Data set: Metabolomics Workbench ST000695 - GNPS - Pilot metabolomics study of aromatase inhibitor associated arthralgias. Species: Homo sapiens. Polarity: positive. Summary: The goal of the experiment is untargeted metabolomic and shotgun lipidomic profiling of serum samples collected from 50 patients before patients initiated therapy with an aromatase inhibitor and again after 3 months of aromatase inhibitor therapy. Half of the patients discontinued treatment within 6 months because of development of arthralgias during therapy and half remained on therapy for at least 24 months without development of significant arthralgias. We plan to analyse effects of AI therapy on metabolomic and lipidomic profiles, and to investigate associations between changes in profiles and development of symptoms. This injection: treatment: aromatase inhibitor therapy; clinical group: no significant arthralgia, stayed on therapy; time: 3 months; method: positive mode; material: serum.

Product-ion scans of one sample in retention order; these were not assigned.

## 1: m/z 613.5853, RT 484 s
596.5306 <42>
578.5209 <1000>
340.2928 <145>
339.2898 <121>
314.2771 <139>
313.2744 <137>

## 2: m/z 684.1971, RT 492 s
684.1959 <1000>
429.0854 <259>
400.9875 <14>
359.0316 <22>
355.0666 <105>
341.0173 <131>
281.0496 <43>
266.9962 <20>
221.0827 <54>
207.0311 <24>

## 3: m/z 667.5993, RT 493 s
667.6019 <468>
667.5898 <78>
649.6440 <747>
649.6172 <1000>
632.5431 <152>
631.6383 <910>
622.6048 <151>
604.6039 <223>
340.2832 <278>
59.0636 <225>

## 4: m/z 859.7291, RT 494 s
859.7292 <157>
801.6792 <1000>
184.0734 <168>

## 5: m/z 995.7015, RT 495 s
995.7078 <218>
801.6790 <1000>
184.0735 <118>

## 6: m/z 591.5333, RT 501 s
591.5380 <1000>
550.6312 <390>
533.3423 <211>
531.0090 <41>
445.0213 <89>
427.0065 <154>
251.2584 <47>
250.2575 <47>
236.2371 <131>
59.0629 <230>

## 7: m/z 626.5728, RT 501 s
626.5771 <279>
591.5303 <1000>
353.3034 <40>
339.2900 <142>
327.2842 <143>
325.2748 <47>
313.2738 <41>

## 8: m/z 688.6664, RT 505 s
688.6617 <1000>
653.5610 <101>
637.3831 <50>
630.6062 <47>
628.4447 <37>
494.4577 <44>
415.2122 <30>
341.3004 <146>
195.0316 <43>
59.0651 <97>

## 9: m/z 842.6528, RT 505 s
824.6967 <278>
784.5800 <715>
783.5712 <60>
662.6400 <94>
644.6478 <51>
195.0358 <90>
185.0763 <76>
184.0735 <1000>

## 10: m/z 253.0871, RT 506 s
253.0897 <113>
195.0362 <1000>
134.9788 <51>
116.9690 <617>
59.0636 <386>

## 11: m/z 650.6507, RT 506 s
650.6485 <1000>
632.6298 <627>
614.6304 <72>
614.6059 <253>
602.6307 <48>
282.2766 <180>
266.2787 <40>
265.2743 <55>
264.2729 <301>
59.0653 <119>

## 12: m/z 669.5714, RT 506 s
667.5209 <140>
606.6161 <1000>
427.3297 <112>
195.0324 <139>
59.0636 <825>

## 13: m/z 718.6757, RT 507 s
718.6830 <1000>
706.6770 <18>
701.5950 <53>
577.5352 <16>
282.2849 <11>
184.0725 <214>
59.0666 <85>
59.0621 <25>

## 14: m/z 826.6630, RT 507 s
826.6650 <1000>
815.6910 <206>
791.6712 <10>
778.6053 <70>
768.5898 <23>
767.6035 <28>
654.6151 <23>
467.3715 <14>
184.0737 <157>

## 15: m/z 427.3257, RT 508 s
427.3289 <1000>
418.3247 <256>
410.2703 <33>
324.9132 <44>
264.2675 <125>
250.9982 <13>
232.9926 <172>
184.0744 <33>
162.9486 <110>
162.9402 <21>

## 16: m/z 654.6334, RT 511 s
654.6336 <1000>
636.6189 <365>
619.5603 <73>
618.6156 <100>
549.4901 <84>
383.3188 <83>
381.3020 <99>
355.2798 <71>
282.2810 <68>
264.2672 <134>

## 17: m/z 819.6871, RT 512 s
815.7034 <217>
815.6803 <187>
801.6770 <220>
801.6522 <184>
761.5812 <898>
760.5698 <165>
195.0343 <213>
186.0778 <279>
185.0784 <307>
184.0736 <1000>

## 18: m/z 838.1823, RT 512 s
838.1865 <61>
779.6098 <152>
778.6065 <1000>
655.6203 <74>
654.6141 <764>

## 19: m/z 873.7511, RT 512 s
873.7523 <141>
815.6962 <1000>
184.0741 <140>

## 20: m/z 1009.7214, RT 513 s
1009.7225 <213>
815.6938 <1000>
184.0738 <104>

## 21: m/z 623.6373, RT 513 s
605.6036 <1000>
587.5917 <105>
265.2713 <123>
264.2690 <143>
237.2403 <60>
236.2375 <94>

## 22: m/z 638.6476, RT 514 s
638.6487 <1000>
621.3251 <110>
620.6041 <55>
603.5451 <186>
603.5095 <54>
565.2579 <35>
509.2058 <33>
509.1823 <75>
339.2922 <126>
59.0631 <118>

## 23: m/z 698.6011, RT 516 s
698.6028 <651>
663.5670 <152>
369.3515 <1000>
295.2269 <96>

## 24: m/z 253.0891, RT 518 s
253.0881 <77>
195.0369 <1000>
134.9776 <59>
116.9687 <641>
59.0639 <413>

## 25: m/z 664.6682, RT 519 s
664.6672 <1000>
647.6441 <10>
646.6407 <111>
645.6408 <9>
629.5548 <10>
606.6258 <10>
606.6080 <13>
279.2871 <18>
278.2828 <10>
59.0631 <146>

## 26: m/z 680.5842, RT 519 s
680.5807 <804>
663.4502 <1000>
607.3821 <351>
575.5035 <401>
551.3270 <178>
521.4587 <135>
495.2638 <213>
407.3156 <286>
383.3139 <161>
59.0631 <278>

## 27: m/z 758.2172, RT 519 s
758.2156 <1000>
503.1029 <93>
429.0854 <63>
415.0327 <39>
355.0692 <40>
341.0185 <52>
299.0607 <23>
281.0501 <106>
221.0840 <24>
184.0736 <53>

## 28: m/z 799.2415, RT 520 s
799.2434 <1000>
782.5084 <21>
760.5797 <26>
605.0851 <29>
605.0636 <61>
587.0461 <59>
411.0479 <323>
217.0157 <181>
184.0757 <152>
59.0631 <84>

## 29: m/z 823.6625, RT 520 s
823.6592 <1000>
820.9758 <9>
809.6424 <14>
808.5671 <15>
779.6044 <9>
764.5851 <208>
640.5974 <110>
629.5991 <16>
184.0742 <10>

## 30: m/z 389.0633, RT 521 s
389.0619 <72>
371.0537 <188>
195.0362 <1000>
116.9682 <245>

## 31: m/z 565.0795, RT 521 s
565.0763 <54>
371.0522 <1000>
329.0067 <133>
310.9964 <51>
195.0348 <251>

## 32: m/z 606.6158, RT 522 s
606.6139 <1000>
589.5909 <18>
588.6030 <239>
412.0690 <15>
340.3580 <73>
284.2991 <36>
266.2831 <225>

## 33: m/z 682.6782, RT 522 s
682.6799 <1000>
665.4573 <20>
647.5822 <79>
637.6287 <57>
624.6349 <33>
624.6108 <22>
619.6151 <167>
609.3910 <20>
264.2664 <59>
59.0632 <101>

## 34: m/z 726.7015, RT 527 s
726.6922 <1000>
685.4415 <164>
668.6264 <81>
667.4769 <216>
523.4628 <182>
369.3575 <165>
358.2099 <119>
357.2032 <119>
337.2727 <134>
59.0628 <88>

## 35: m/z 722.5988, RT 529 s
722.5880 <218>
705.5179 <175>
705.4916 <266>
581.5312 <42>
370.3535 <86>
369.3517 <1000>
147.1175 <52>
135.1162 <71>
59.0643 <96>

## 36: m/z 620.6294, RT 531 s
620.6288 <1000>
602.6191 <251>
354.3747 <72>
284.2946 <37>
266.2838 <214>

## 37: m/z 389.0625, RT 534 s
371.0566 <209>
195.0367 <1000>
134.9792 <40>
116.9680 <251>

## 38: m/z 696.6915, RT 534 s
696.6926 <1000>
651.6324 <28>
638.6448 <21>
633.6295 <47>
632.6237 <13>
620.6345 <14>
581.5496 <34>
369.3498 <204>
293.2092 <20>
59.0627 <108>

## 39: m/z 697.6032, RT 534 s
697.6048 <1000>
680.5601 <120>
634.6724 <48>
634.6350 <129>
370.3542 <415>
369.3591 <90>
369.3454 <97>
311.2190 <46>
293.2150 <46>
59.0628 <246>

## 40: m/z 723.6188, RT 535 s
723.6204 <1000>
721.2773 <8>
706.4976 <207>
580.3636 <23>
579.3772 <17>
369.3584 <12>
369.3445 <16>
59.0634 <148>

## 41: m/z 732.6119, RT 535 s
732.6062 <1000>
672.6117 <62>
575.5127 <28>
573.4802 <214>
545.4673 <28>
461.3664 <42>
459.3438 <81>
437.3511 <41>
411.3489 <79>
184.0725 <174>

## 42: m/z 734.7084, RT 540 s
734.7087 <1000>
699.6329 <83>
627.2772 <106>
601.5129 <275>
573.4863 <252>
489.3953 <86>
463.3740 <257>
437.3586 <447>
435.3432 <213>
184.0731 <200>

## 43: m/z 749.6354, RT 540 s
749.6279 <960>
650.6390 <341>
632.6305 <1000>
614.6176 <107>
264.2690 <207>
59.0637 <62>

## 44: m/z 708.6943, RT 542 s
708.6918 <1000>
650.6395 <14>
632.6312 <40>
575.5009 <23>
549.4833 <96>
437.3587 <19>
435.3452 <43>
411.3467 <20>
409.3275 <23>
59.0632 <129>

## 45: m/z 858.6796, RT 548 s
858.6871 <1000>
841.6866 <34>
763.4987 <19>
575.5057 <20>
195.0358 <440>
184.0733 <30>
116.9687 <18>

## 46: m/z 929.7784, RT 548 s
929.7787 <1000>
902.4789 <38>
894.7270 <13>
871.6984 <16>
871.5957 <13>
870.6317 <58>
869.6226 <17>
861.6163 <13>
735.5644 <31>
59.0638 <31>

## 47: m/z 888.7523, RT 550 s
888.7532 <978>
871.7228 <72>
853.7197 <1000>
830.6967 <90>
601.5093 <64>
597.4830 <107>
591.4872 <79>
589.4756 <62>
575.4999 <101>
573.4855 <72>

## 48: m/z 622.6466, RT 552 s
622.6445 <1000>
605.6165 <22>
604.6377 <224>
354.3715 <94>
286.3104 <23>
282.3178 <11>
268.2988 <155>

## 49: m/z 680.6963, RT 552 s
680.6981 <777>
663.4493 <1000>
645.5670 <170>
607.3907 <554>
551.3264 <415>
495.2613 <288>
439.1992 <118>
369.3508 <163>
367.3359 <94>
59.0637 <109>

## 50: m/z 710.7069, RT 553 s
710.7009 <435>
577.5167 <384>
549.4865 <543>
521.4543 <408>
493.4230 <365>
467.4044 <158>
465.3942 <347>
439.3799 <393>
437.3588 <1000>
411.3430 <408>

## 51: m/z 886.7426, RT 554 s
886.7404 <1000>
869.7170 <272>
851.7159 <54>
613.4779 <108>
601.5200 <91>
599.4963 <93>
591.4985 <48>
589.4800 <244>
587.4686 <93>
575.4976 <90>

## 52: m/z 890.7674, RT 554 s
890.7745 <1000>
873.7398 <64>
855.7395 <943>
601.5186 <224>
599.5035 <279>
577.5087 <52>
575.4979 <258>
573.4832 <220>

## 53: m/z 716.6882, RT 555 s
716.6889 <1000>
640.6229 <23>
360.3506 <10>
59.0634 <232>

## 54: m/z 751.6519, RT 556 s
751.6484 <1000>
734.5416 <17>
716.6016 <25>
710.3826 <155>
709.4053 <32>
709.3755 <21>
549.4861 <22>
451.3867 <13>
383.1728 <26>
59.0641 <138>

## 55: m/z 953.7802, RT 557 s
953.7839 <1000>
936.7073 <30>
893.6483 <30>
759.5696 <737>
758.5905 <96>
640.6263 <218>
360.3429 <34>
279.1552 <31>
184.0750 <99>
59.0632 <35>

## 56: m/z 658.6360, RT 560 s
658.6444 <104>
640.6254 <1000>
360.3515 <136>

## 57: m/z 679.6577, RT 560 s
661.6642 <1000>
644.6392 <723>
643.6471 <187>
642.6385 <66>
362.3606 <51>
293.3035 <93>
292.3004 <108>
265.2723 <54>
264.2703 <101>

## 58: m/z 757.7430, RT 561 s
757.7393 <1000>
697.5863 <189>
397.2935 <19>
355.2491 <16>
338.2471 <55>
337.2386 <48>
195.0408 <16>
184.0770 <34>
100.1134 <249>
83.0896 <17>

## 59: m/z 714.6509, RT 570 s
714.6580 <1000>
553.5047 <81>
525.4871 <95>
497.4417 <132>
496.4438 <109>
469.4094 <127>
468.4093 <93>
441.3855 <146>
440.3790 <199>
439.3707 <75>

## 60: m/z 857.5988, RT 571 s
840.6802 <124>
822.6074 <108>
792.5526 <242>
774.5361 <167>
762.5280 <90>
762.4960 <160>
758.5492 <59>
195.0365 <1000>
184.0747 <481>
59.0625 <167>

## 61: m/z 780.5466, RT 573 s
780.5480 <1000>
763.6200 <40>
745.6157 <157>
721.4901 <89>
721.4579 <44>
597.4763 <66>
551.5092 <62>
551.4859 <38>
184.0748 <45>
59.0627 <176>

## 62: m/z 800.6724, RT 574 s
800.6716 <1000>
782.7620 <62>
782.7286 <140>
599.5111 <152>
544.5272 <62>
544.5059 <56>
520.5057 <210>
479.4032 <61>
264.2753 <63>
184.0725 <104>

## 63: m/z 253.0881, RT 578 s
253.0909 <108>
195.0373 <1000>
134.9794 <49>
116.9686 <608>
59.0638 <383>

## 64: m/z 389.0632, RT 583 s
389.0648 <59>
371.0537 <196>
195.0364 <1000>
116.9683 <247>

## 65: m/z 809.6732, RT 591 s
774.6216 <146>
750.5654 <630>
626.5827 <263>
626.5094 <620>
604.5285 <129>
578.5280 <190>
527.4131 <211>
185.0751 <194>
184.0751 <1000>
59.0637 <956>

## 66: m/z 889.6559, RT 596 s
889.6599 <1000>
872.7322 <92>
604.5363 <169>
603.5328 <67>
602.5201 <289>
601.5150 <152>
578.5209 <131>
577.5140 <78>
576.5031 <285>
575.5002 <161>

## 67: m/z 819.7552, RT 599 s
602.5215 <325>
576.5062 <432>
574.4907 <752>
573.4869 <319>
548.4750 <774>
547.4716 <376>
546.4599 <622>
522.4595 <1000>
521.4560 <604>
520.4440 <359>

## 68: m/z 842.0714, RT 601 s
825.6834 <195>
824.7710 <585>
824.0074 <390>
630.0131 <341>
553.4857 <160>
546.4460 <159>
543.4299 <633>
184.0753 <1000>

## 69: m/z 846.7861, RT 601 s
829.7141 <715>
601.5085 <604>
600.5046 <435>
575.4928 <745>
574.4894 <611>
573.4801 <481>
551.4926 <392>
549.4777 <1000>
548.4740 <886>
547.4673 <460>

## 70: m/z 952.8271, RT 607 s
952.8196 <1000>
949.6640 <8>
935.8376 <13>
917.8525 <8>
863.5571 <9>
758.5636 <141>
574.4924 <11>
573.4923 <8>
184.0714 <13>
100.1124 <70>

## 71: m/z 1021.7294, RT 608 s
1021.7339 <1000>
827.6953 <189>
826.6955 <55>
195.0355 <785>
116.9704 <36>

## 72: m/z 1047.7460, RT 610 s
1047.7545 <849>
853.7075 <256>
852.7004 <78>
195.0355 <1000>

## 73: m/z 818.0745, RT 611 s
800.7844 <757>
759.5807 <266>
758.5643 <214>
538.5521 <130>
520.5657 <85>
520.5388 <394>
518.5312 <503>
186.0725 <119>
185.0777 <154>
184.0741 <1000>

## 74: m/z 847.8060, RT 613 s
830.7268 <405>
602.5199 <640>
576.5022 <945>
575.4996 <686>
574.4875 <999>
573.4847 <710>
550.4869 <1000>
549.4843 <796>
548.4730 <673>
547.4702 <452>

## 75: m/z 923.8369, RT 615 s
906.7578 <789>
650.5200 <351>
626.5196 <573>
625.5163 <270>
624.5041 <387>
623.5006 <179>
602.5203 <1000>
601.5168 <541>
576.5046 <348>
575.5013 <208>

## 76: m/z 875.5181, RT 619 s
858.7523 <344>
602.5135 <475>
601.5093 <753>
600.5021 <496>
579.5231 <340>
578.5143 <569>
577.5082 <1000>
576.5046 <875>
575.4958 <563>
574.4889 <220>

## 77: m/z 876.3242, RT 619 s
858.7471 <561>
602.5112 <694>
601.5077 <728>
600.5065 <319>
580.5289 <253>
579.5208 <358>
578.5114 <1000>
577.5061 <964>
576.5001 <963>
575.4915 <407>

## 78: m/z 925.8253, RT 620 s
908.7733 <1000>
628.5358 <696>
627.5306 <371>
626.5194 <773>
625.5145 <429>
602.5193 <584>
601.5152 <324>
579.5227 <312>
578.5188 <235>
576.5052 <193>

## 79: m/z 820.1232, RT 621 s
802.7863 <1000>
577.5068 <245>
575.4939 <366>
551.5270 <154>
549.4891 <136>
547.4623 <255>
538.5499 <169>
523.4617 <233>
521.4628 <531>
520.5453 <819>

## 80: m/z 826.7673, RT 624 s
826.7611 <1000>
581.5323 <73>
580.5259 <91>
579.5223 <58>
554.5056 <64>
553.5002 <177>
552.4958 <239>
551.4905 <152>
526.4786 <103>
525.4773 <91>

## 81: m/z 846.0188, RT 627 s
828.8165 <616>
787.6100 <286>
551.4852 <399>
548.5663 <620>
548.4883 <286>
547.4724 <191>
546.5658 <1000>
369.3494 <378>
252.2696 <259>
243.2065 <222>

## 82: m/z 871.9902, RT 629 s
854.8249 <406>
600.4885 <378>
599.5067 <302>
598.6103 <528>
598.4946 <453>
576.5021 <1000>
575.5075 <296>
574.4806 <887>
572.5851 <727>
572.4701 <332>

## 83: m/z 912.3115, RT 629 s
912.3104 <1000>
627.5332 <72>
611.8765 <111>
610.8720 <140>
609.8632 <221>
608.8564 <225>
607.8531 <172>
603.5300 <122>
601.5148 <128>
599.5021 <75>

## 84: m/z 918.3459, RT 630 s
918.3466 <850>
614.8939 <133>
613.8884 <1000>
612.8840 <138>

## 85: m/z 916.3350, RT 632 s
916.3351 <1000>
613.8909 <156>
612.8829 <410>
611.8776 <477>
610.8698 <45>

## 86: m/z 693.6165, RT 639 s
693.6246 <565>
372.3625 <359>
371.3563 <1000>
370.3531 <799>
369.3534 <314>

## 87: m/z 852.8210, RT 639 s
579.5240 <1000>
578.5204 <867>
577.5159 <231>
553.5076 <509>
552.5042 <511>
551.4997 <200>
550.4874 <48>

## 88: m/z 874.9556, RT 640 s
857.7517 <119>
603.5321 <127>
601.5159 <1000>
577.5162 <906>
575.4999 <979>
551.4996 <59>

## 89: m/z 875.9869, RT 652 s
858.8553 <105>
858.7497 <86>
604.5381 <113>
603.5314 <77>
602.5200 <949>
601.5176 <394>
578.5200 <749>
577.5165 <398>
576.5029 <1000>
575.4999 <519>

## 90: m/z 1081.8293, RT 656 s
1081.8320 <1000>
195.0364 <704>
116.9684 <37>

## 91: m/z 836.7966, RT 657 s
836.8013 <492>
819.7739 <132>
577.5169 <129>
563.5371 <1000>
551.4992 <64>
537.5206 <596>

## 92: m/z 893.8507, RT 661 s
620.5656 <402>
619.5630 <165>
606.5508 <847>
605.5480 <398>
594.5504 <892>
593.5474 <458>
592.5355 <1000>
591.5326 <496>
580.5339 <122>
578.5200 <144>

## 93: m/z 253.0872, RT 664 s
253.0871 <105>
195.0355 <1000>
134.9783 <61>
116.9684 <527>
59.0633 <321>

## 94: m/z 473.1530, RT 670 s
473.1592 <177>
279.0938 <226>
237.0823 <1000>
195.0360 <913>
116.9683 <150>
59.0641 <163>

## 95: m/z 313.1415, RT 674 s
296.1974 <292>
296.1792 <117>
205.0873 <194>
195.0303 <95>
149.0221 <1000>
123.0810 <175>
91.0564 <989>
59.0678 <52>

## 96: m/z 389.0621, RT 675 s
389.0652 <75>
371.0526 <215>
195.0361 <1000>
116.9685 <247>

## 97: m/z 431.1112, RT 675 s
431.1134 <71>
237.0830 <1000>
195.0361 <594>
116.9686 <133>

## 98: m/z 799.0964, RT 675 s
799.0909 <205>
781.0922 <49>
605.0759 <425>
587.0713 <45>
587.0506 <47>
411.0465 <1000>
217.0180 <549>

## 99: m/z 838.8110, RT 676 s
821.7844 <150>
791.5474 <69>
773.5325 <77>
761.4930 <49>
579.5425 <88>
565.5535 <1000>
551.5189 <63>
551.4958 <57>
537.5237 <301>
184.0728 <75>

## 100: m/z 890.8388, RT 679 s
890.8441 <1000>
873.8497 <41>
873.8283 <71>
619.5925 <73>
617.5858 <365>
603.5333 <104>
593.5847 <196>
591.5677 <663>
589.5532 <142>
575.5062 <60>

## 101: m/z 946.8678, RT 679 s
946.8611 <1000>
675.6352 <32>
673.6122 <112>
649.5895 <218>
647.5890 <117>
645.5811 <30>
603.5278 <19>
577.5188 <78>
575.5021 <42>
369.3529 <27>

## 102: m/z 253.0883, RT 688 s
253.0898 <125>
195.0364 <1000>
134.9790 <49>
116.9685 <622>
59.0637 <381>

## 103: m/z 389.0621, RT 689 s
389.0645 <68>
371.0536 <218>
195.0363 <1000>
116.9686 <260>

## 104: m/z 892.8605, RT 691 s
892.8565 <1000>
875.8365 <163>
857.7151 <59>
834.5886 <61>
647.6253 <82>
621.6143 <122>
619.5980 <800>
593.5837 <712>
591.5682 <301>
577.5163 <87>

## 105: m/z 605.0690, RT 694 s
605.0720 <110>
411.0444 <1000>
217.0178 <998>

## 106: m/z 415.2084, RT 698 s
415.2076 <1000>
398.3081 <62>
357.1506 <37>
295.1913 <53>
295.0033 <50>
221.0871 <52>
217.0209 <34>
195.0381 <69>
119.0870 <324>
59.0651 <34>

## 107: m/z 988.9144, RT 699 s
988.9194 <1000>
717.6750 <18>
715.6541 <51>
691.6534 <100>
689.6392 <274>
687.6241 <95>
605.5523 <17>
603.5303 <193>
577.5120 <21>
575.5019 <36>

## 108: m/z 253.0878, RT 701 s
253.0899 <121>
195.0362 <1000>
134.9794 <53>
116.9686 <592>
59.0635 <407>

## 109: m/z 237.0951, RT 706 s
195.0363 <886>
134.9789 <74>
116.9688 <1000>
88.9378 <53>

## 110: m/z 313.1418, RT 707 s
296.1915 <264>
269.0342 <84>
226.9850 <202>
222.1226 <41>
205.0848 <265>
176.1206 <52>
149.0240 <1000>
105.0285 <81>
91.0564 <951>

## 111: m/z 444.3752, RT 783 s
444.3765 <1000>
427.3691 <245>
427.3245 <215>
427.3041 <398>
409.3628 <90>
315.1780 <211>
250.1784 <434>
195.0350 <83>
185.1157 <161>
59.0629 <513>

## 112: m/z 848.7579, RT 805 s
848.7629 <1000>
603.5306 <45>
577.5139 <172>
575.4998 <327>
551.5013 <92>
549.4826 <220>

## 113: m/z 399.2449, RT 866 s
381.3171 <1000>
339.1483 <132>
338.9597 <987>
299.1651 <185>
296.2924 <236>
217.0196 <895>
199.0744 <126>
195.0315 <116>
173.0956 <259>
59.0637 <330>

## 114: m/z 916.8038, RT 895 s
916.8134 <1000>
839.4720 <35>
831.5600 <17>
721.4991 <16>
59.0636 <48>

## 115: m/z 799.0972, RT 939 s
799.1039 <165>
605.0729 <338>
587.0558 <46>
411.0458 <1000>
217.0174 <594>

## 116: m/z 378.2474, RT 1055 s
378.2460 <1000>
361.2132 <199>
360.2400 <319>
343.2298 <389>
342.2264 <466>
325.2254 <322>
324.2137 <510>
279.0963 <614>
256.9623 <236>
249.1845 <265>

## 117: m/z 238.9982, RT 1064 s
239.0004 <1000>
197.0426 <336>
196.0406 <144>
180.9794 <75>
163.0765 <500>
152.8878 <77>
117.9720 <166>
116.9683 <451>
105.0343 <220>
59.0623 <120>

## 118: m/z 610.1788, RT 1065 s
610.1820 <1000>
550.1802 <42>
529.8625 <47>
489.0511 <60>
462.8579 <29>
416.1431 <37>
355.0676 <358>
281.0473 <114>
266.9962 <22>
221.0845 <98>
